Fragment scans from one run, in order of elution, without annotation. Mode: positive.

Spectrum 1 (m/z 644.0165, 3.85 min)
128.1192:7 269.1316:7 301.1545:8 335.0966:6 373.8230:7 416.3352:7 468.9696:8 475.4807:7 485.5096:7 523.5606:7 582.0032:7 582.2122:7 602.0187:11 603.0197:6 609.3818:8 640.8083:8 641.4982:12 644.0107:100

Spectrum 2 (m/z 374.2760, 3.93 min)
133.1007:14 143.0791:6 149.0602:11 159.1222:10 185.1290:9 199.1484:6 213.1648:11 215.1794:7 241.1978:6 255.2124:12 261.1853:8 276.2077:6 337.2523:7 339.0114:5 355.2642:100 356.2695:30 357.2691:7 374.2763:9

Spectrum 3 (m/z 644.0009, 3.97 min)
117.9994:42 158.9982:47 257.0648:45 263.0002:47 290.8871:53 338.1293:53 384.8641:50 455.3046:45 459.5168:50 488.6991:50 506.9646:45 512.1903:44 591.4249:100 616.9973:44 619.9640:58 622.0311:94 641.0012:69 641.3384:48

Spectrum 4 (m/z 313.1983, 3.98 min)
84.9145:2 101.0564:3 105.0326:13 124.0814:3 149.0590:100 150.0621:4 176.9466:3 176.9746:3 183.1176:3 189.1245:3 205.1241:3 207.1222:2 230.9493:2 248.1305:4 288.9497:2 311.2312:3 311.2595:2 313.1992:23

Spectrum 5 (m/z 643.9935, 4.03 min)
164.9393:49 169.0648:43 238.0949:59 253.9390:49 288.9505:61 302.9835:52 304.1788:59 318.0000:52 321.0579:56 334.0188:49 357.0469:56 450.2133:67 530.2734:49 540.0021:44 577.6064:43 591.5118:46 602.0245:100 642.3506:44

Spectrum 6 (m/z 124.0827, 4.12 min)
79.0551:8 81.0344:6 90.9478:5 100.0331:8 124.0857:100

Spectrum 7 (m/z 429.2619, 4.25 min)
85.0310:5 105.0712:6 141.0897:5 147.0028:7 205.0088:5 227.0949:7 227.9904:5 247.9299:6 294.2481:7 359.0919:5 362.0891:5 380.1849:8 389.6743:5 401.8430:6 407.0623:12 411.4142:6 427.2109:7 429.2573:100

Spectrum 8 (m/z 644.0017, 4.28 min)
149.0615:100 230.9218:73 235.0029:60 247.2057:67 318.0797:91 319.9936:60 355.9830:60 465.2175:93 465.8495:71 508.9830:62 513.2211:67 516.0552:82 544.0453:67 579.1871:69 587.3009:89 640.9943:58 641.8634:62 642.2352:80

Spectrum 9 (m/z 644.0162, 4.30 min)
89.0369:8 135.1168:6 136.0093:7 163.0578:8 220.0815:10 303.1455:7 399.1150:8 463.3394:7 500.2775:7 504.2293:7 514.4513:9 544.9575:7 548.9868:7 574.0345:9 602.0394:9 619.9289:8 641.5033:8 644.0092:100

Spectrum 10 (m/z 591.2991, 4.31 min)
211.1252:6 301.1538:10 318.1630:4 333.1777:12 337.1024:3 343.1659:100 344.1670:23 345.1747:4 346.1954:13 348.2016:7 421.2370:4 464.2163:18 465.2223:16 466.2272:12 467.2482:5 568.2148:3 573.6677:4 589.3004:23

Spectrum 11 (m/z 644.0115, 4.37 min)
164.1099:9 173.1312:8 221.0550:9 264.9451:11 289.9201:9 303.1586:10 307.9538:9 330.0924:8 337.1096:12 368.1326:10 378.1437:9 425.0268:10 448.3221:9 478.1923:11 517.2130:17 520.6237:11 641.0220:12 644.0102:100

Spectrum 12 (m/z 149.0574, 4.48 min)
104.8925:2 105.0331:21 105.1100:3 106.0358:3 114.0377:5 122.0199:3 138.0650:3 149.0598:100

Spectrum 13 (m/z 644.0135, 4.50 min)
162.0862:8 222.1114:7 232.0883:8 330.2244:7 359.2078:11 371.9617:7 379.6572:8 466.2609:9 474.2791:8 531.5831:13 538.9066:7 543.1673:8 546.1916:9 580.7634:7 582.1249:9 635.2729:8 641.3025:7 644.0089:100

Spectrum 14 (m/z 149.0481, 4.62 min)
77.0381:27 105.0327:100 130.0113:40 130.0789:20 142.0439:32

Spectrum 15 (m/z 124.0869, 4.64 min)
83.0630:7 124.0869:100

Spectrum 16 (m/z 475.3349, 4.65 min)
121.0978:7 140.1150:6 148.0453:8 203.1799:9 224.1095:8 230.8159:8 256.0165:11 261.1418:7 319.1309:8 332.1319:7 342.3060:7 348.9806:10 363.1616:7 382.0003:7 407.7683:8 421.9984:11 473.1873:9 475.3374:100

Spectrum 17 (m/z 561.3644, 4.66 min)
81.0714:18 111.0909:13 117.0928:8 126.0598:12 143.0501:13 158.8856:8 196.0600:10 199.0306:10 202.0145:8 217.1539:8 413.9903:10 414.2054:9 466.0123:13 467.2738:12 527.3143:10 555.1170:11 556.7527:14 561.3616:100

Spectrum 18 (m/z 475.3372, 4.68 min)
134.0730:8 173.0966:11 208.0387:8 219.0990:8 242.1720:8 313.2599:10 326.8819:9 340.2380:8 364.9732:8 375.2121:8 381.3024:9 413.2325:13 424.2399:8 433.2381:9 450.2639:12 455.0001:8 472.3083:19 475.3404:100

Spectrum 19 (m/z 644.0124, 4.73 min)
123.0490:5 233.0376:5 237.1531:5 240.1015:5 274.9767:6 309.9854:6 387.2723:5 412.1777:7 417.0907:6 431.1009:6 517.6938:5 538.5904:5 597.0533:7 607.2949:5 613.0252:5 640.9993:11 641.5648:7 644.0135:100

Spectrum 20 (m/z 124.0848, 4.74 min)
84.0375:2 84.9529:3 124.0867:100

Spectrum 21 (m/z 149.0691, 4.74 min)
95.0492:9 105.0347:100 123.0584:10 123.9966:15 125.0494:15 131.9988:8 133.0751:11

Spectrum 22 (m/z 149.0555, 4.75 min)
87.0412:14 105.0334:100 108.9722:16 120.0157:21 122.0184:18

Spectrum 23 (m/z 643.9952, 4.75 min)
164.9215:58 213.9691:100 214.1367:56 255.9695:50 261.1215:77 273.1100:50 277.2071:54 290.1215:83 314.1029:52 315.9484:75 337.1143:67 359.6941:65 386.2452:52 436.0193:77 480.1165:65 546.5150:58 577.4091:52 627.1062:52

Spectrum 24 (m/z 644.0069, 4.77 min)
117.0914:6 124.0154:6 153.0945:6 165.1056:6 213.1227:6 227.1248:7 245.0382:6 256.9707:7 271.1519:8 310.9260:7 321.1576:6 333.9568:7 353.0698:7 361.0551:6 427.2826:6 555.2184:7 640.9927:8 644.0103:100

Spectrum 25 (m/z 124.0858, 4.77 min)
84.9585:10 108.0513:5 124.0876:100

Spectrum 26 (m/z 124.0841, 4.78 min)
84.0460:3 84.9599:3 95.0841:5 97.0294:4 107.0609:4 124.0866:100

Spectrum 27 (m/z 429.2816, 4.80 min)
117.9958:7 133.0646:20 156.0759:8 172.9716:7 191.0812:7 209.0853:11 218.0360:14 258.0965:9 263.1815:8 289.9107:7 290.9356:7 325.0042:8 372.2664:7 382.0080:10 407.0684:12 427.1247:10 427.2778:12 429.2810:100

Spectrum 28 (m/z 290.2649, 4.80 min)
98.0682:7 106.0874:12 122.0838:6 166.0802:7 189.1043:9 201.0142:16 205.0174:7 220.9374:9 222.0478:8 227.1306:9 231.0041:9 232.0962:7 238.9484:6 242.2469:22 256.1664:7 268.9977:9 278.1545:13 290.2692:100

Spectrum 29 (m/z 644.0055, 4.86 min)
149.0633:7 157.0535:8 202.9197:9 205.0698:6 238.9966:7 269.1888:6 314.0959:6 327.1626:7 335.0667:9 467.2815:8 488.5454:7 512.0460:6 517.2353:6 550.0824:7 553.9027:10 575.0613:11 587.0035:8 644.0085:100

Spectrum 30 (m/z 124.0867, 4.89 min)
84.0452:6 124.0866:100

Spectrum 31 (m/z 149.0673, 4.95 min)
105.0148:26 105.0319:100 126.0300:33 126.9730:39 132.0044:25

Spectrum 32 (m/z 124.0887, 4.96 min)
84.0794:6 93.9568:3 124.0861:100

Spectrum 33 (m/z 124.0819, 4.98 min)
84.0542:76 84.9610:82 95.0893:100

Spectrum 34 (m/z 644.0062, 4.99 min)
140.0656:8 177.0244:9 193.9610:8 222.9222:8 253.2741:7 266.8442:8 278.7001:10 337.1074:9 382.1989:8 387.8589:9 472.1318:17 476.1542:9 505.1726:8 509.8409:10 544.4662:8 622.0797:11 629.3254:8 644.0104:100

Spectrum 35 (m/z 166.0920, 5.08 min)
83.0848:12 84.9459:17 84.9600:48 85.9425:10 102.9689:12 119.9586:8 124.0883:100 125.0696:13 125.0917:12 125.9864:17 126.0360:13 138.9926:16 143.9927:15 148.0894:16 162.0072:24

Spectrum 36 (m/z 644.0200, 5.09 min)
299.0010:68 320.0305:74 327.2646:66 359.0360:66 387.4789:84 393.0529:58 467.0726:61 492.9934:100 518.1493:66 535.3582:63 542.3064:68 554.7678:63 558.0149:63 560.4201:71 576.7142:61 577.9850:97 621.8963:53 641.2463:63

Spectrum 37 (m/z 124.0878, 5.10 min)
80.0484:3 83.9772:3 84.9581:3 96.0689:3 106.0302:3 116.9698:4 124.0863:100

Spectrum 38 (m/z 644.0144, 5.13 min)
80.0546:12 181.1184:7 217.1341:7 265.1320:7 266.9946:8 311.9872:8 335.1869:8 337.0857:7 445.2029:7 483.9975:7 502.1837:8 514.4615:7 544.0064:7 591.2070:8 602.0336:12 608.1598:7 641.0014:9 644.0054:100

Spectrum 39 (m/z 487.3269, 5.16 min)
109.1018:6 123.1189:6 152.0462:7 162.1143:8 175.1418:6 192.7931:7 198.8858:5 203.0459:5 209.0776:6 313.2739:12 385.0270:7 388.8539:5 409.1759:6 411.0081:5 447.2128:8 484.2588:6 485.2718:6 487.3264:100

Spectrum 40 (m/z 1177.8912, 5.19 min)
149.1324:1 161.1317:2 175.1492:2 195.1394:2 207.1391:1 275.2030:2 339.2709:3 357.2804:100 358.2836:24 359.2859:4 375.2915:12 376.2954:3 393.3004:2 749.5806:2 767.5847:2 785.5973:35 786.5995:16 787.6028:5

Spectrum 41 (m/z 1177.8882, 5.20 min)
175.1491:4 195.1421:4 215.1786:2 217.1963:2 221.1506:2 261.1864:2 275.1947:3 301.2155:2 339.2709:6 340.2746:2 357.2788:100 358.2846:33 359.2854:7 375.2914:7 393.2998:3 785.5921:42 786.6038:24 787.5992:7

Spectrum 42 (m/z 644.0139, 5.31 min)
198.8909:5 200.9981:7 238.9574:5 297.2481:5 331.1677:6 335.1917:5 338.2070:5 344.2130:5 347.0613:7 378.1584:8 460.7822:6 551.2311:6 558.8889:5 582.0491:8 597.1371:6 620.8094:6 621.5623:6 644.0061:100

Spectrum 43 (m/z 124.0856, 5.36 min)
84.9587:2 124.0863:100

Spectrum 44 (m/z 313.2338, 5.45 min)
105.0336:11 118.9383:3 149.0605:100 150.0611:6 153.1299:3 156.0775:4 178.0179:3 195.0653:3 205.1242:3 213.2665:3 232.0116:2 237.1495:3 241.1393:3 247.0805:3 253.0957:3 263.0833:3 284.0243:4 313.2369:18

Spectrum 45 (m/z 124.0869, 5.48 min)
84.9617:3 124.0867:100

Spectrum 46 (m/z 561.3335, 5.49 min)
137.0926:10 214.1140:8 245.0467:8 332.3041:9 337.1032:15 352.1948:9 369.1877:8 371.2417:10 372.1831:10 429.3340:8 440.8513:9 456.2776:9 459.3206:10 540.2959:8 557.6906:8 558.3799:12 559.3101:10 561.3321:100

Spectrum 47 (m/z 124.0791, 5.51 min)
83.0523:43 84.9592:100

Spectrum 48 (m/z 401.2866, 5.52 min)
133.9701:4 169.0348:5 207.8160:4 215.0246:5 239.2417:4 275.2403:5 315.9357:4 335.9350:4 335.9952:5 353.1147:5 361.7560:4 368.0060:6 372.0087:4 378.0007:9 381.9240:6 383.3288:11 399.3056:15 401.2867:100

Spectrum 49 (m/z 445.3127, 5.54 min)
85.1017:10 136.0426:8 140.0679:7 145.0479:12 175.0283:10 179.0639:9 197.0109:7 219.0272:11 282.9636:9 363.1933:8 365.0832:8 369.1573:9 407.0584:8 412.3076:8 426.9991:12 443.2261:10 443.3437:13 445.3153:100

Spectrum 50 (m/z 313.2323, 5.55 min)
105.0335:9 130.8897:4 148.9151:4 149.0597:100 191.9054:5 218.0927:4 239.0841:6 245.0901:5 247.0853:5 255.9008:5 258.1907:3 262.0581:4 266.9174:4 274.1621:5 294.9752:3 295.2304:4 299.2571:4 313.2323:52

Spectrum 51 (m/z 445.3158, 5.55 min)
101.0726:7 120.0690:10 169.1294:9 174.9974:8 180.1026:6 219.0981:7 228.9665:8 242.0680:16 286.1474:8 297.2429:7 306.9398:6 309.0337:7 366.1222:7 377.7798:8 383.1630:10 401.9473:7 408.1535:7 445.3163:100

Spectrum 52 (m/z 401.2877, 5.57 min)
82.9445:4 85.0981:5 109.0997:7 135.0013:5 169.0168:5 197.0130:5 214.0240:5 236.0753:6 239.1104:5 255.2222:5 262.2685:5 295.1443:5 334.0331:7 355.9981:8 361.0561:5 382.0121:5 399.3009:11 401.2868:100

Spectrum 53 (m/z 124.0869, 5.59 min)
123.0551:12 123.0891:7 124.0871:100

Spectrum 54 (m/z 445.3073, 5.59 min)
105.0340:51 116.9865:49 179.0765:88 193.9661:49 198.7633:71 201.0054:56 287.0465:59 300.2650:56 355.1422:68 370.0546:100 401.2037:51 424.8085:71 425.0002:59 428.3004:66 430.2219:56 443.2522:54 443.2956:56 443.3431:54

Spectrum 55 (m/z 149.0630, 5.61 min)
105.0355:30 116.9778:4 121.0441:6 121.0822:4 132.0050:5 149.0605:100

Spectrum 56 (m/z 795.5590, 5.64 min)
116.0811:45 142.9407:60 182.0617:68 250.9951:45 265.1399:45 347.2605:49 367.9192:75 520.4956:51 542.2125:60 587.2949:64 651.2032:47 720.9083:47 734.9631:53 756.0019:51 757.4277:49 791.6165:55 791.9899:51 792.5913:100

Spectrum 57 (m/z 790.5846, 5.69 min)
99.0607:20 117.0931:17 151.0133:39 175.1403:26 219.1540:17 299.1440:25 350.2595:18 407.0382:20 407.3245:30 445.5026:30 483.3553:19 545.3646:20 611.0530:21 626.3124:37 644.0165:30 780.7642:22 788.0162:23 790.5942:100

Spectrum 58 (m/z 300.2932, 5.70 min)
83.0841:4 95.0846:4 142.1216:5 185.0493:6 187.0316:6 205.0140:4 208.0409:4 219.0718:5 229.0460:4 252.1515:4 252.2718:12 264.2621:6 279.2056:6 282.2797:100 283.2831:30 284.2886:11 285.2463:4 298.1407:5

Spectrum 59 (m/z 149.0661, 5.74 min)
90.9768:18 94.0697:35 105.0330:100 110.0794:14 132.0037:15

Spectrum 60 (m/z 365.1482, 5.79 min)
107.0788:84 191.0328:75 197.0172:78 198.0562:56 215.0186:75 226.9220:69 226.9592:81 233.0251:59 253.0393:75 279.1593:59 314.9174:62 321.0108:100 341.2367:66

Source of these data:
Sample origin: Homo sapiens
MS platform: impact
Clinical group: healthy
Time: day 12
Material: feces
Method: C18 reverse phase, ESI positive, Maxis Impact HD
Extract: ethanol-water (9:1)
Dataset: Malawi Legume Study
MassIVE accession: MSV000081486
